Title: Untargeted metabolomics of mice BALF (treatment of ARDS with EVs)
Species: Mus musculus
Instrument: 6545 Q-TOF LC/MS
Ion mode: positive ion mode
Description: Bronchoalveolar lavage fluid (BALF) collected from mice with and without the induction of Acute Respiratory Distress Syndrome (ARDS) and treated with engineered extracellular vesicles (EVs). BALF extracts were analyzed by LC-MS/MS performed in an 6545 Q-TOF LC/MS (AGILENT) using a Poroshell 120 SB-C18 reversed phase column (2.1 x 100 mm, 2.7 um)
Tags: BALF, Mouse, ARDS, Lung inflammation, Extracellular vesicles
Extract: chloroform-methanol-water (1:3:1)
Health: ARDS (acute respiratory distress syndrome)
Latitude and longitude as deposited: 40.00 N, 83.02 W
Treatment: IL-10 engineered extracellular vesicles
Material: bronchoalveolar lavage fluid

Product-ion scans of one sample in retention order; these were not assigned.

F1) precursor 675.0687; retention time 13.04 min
[(73.0275,7) (210.1160,7) (221.1399,4) (628.4513,7) (657.8481,9) (664.1514,9) (664.9347,9) (670.3113,9) (672.5244,5) (675.0726,100)]

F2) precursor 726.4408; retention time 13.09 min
[(89.0582,2) (124.0848,2) (133.0862,3) (177.1131,3) (232.1324,2) (309.1937,3) (353.2124,2) (668.3112,2) (711.4056,1) (726.4415,100)]

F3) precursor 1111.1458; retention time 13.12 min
[(220.1311,1) (713.8821,1) (969.5720,1) (1109.4453,1) (1111.1455,100)]

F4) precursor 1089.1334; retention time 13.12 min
[(597.0322,1) (958.3480,1) (1085.9333,1) (1087.3469,2) (1089.1342,100)]

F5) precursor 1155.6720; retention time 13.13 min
[(221.1400,1) (1078.0378,2) (1153.8558,1) (1155.6713,100)]

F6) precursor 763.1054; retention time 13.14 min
[(671.6823,1) (727.4398,1) (737.6957,1) (738.4125,2) (739.7628,1) (744.2748,1) (757.7885,2) (758.0948,1) (763.1042,100)]

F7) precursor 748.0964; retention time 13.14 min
[(89.0597,1) (177.1091,1) (598.4802,2) (611.7346,2) (647.4096,2) (647.4843,1) (713.4327,1) (726.0993,2) (743.2739,2) (748.0964,100)]

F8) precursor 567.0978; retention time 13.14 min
[(89.0610,3) (117.0898,3) (133.0863,7) (177.1123,3) (265.1665,5) (309.1946,3) (353.2148,2) (353.8881,2) (529.3253,2) (567.0975,100)]

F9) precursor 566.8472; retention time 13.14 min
[(133.0865,3) (177.1136,9) (221.1409,4) (243.1557,4) (265.1667,4) (309.1837,4) (323.8634,4) (397.2249,3) (499.9673,4) (566.8456,100)]

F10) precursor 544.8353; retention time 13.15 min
[(168.1049,2) (177.1158,2) (199.1270,3) (221.1388,3) (309.1336,3) (323.8613,4) (411.9228,2) (441.2670,2) (485.3029,3) (544.8367,100)]

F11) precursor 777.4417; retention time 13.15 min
[(189.1045,1) (676.4670,1) (711.5737,2) (730.3856,2) (763.1095,1) (770.4285,1) (773.9611,2) (774.3720,2) (775.6782,2) (777.4462,100)]

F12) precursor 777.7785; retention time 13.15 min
[(446.0104,1) (452.2709,1) (611.4401,1) (718.1617,1) (762.7549,1) (765.0557,1) (777.7789,100)]
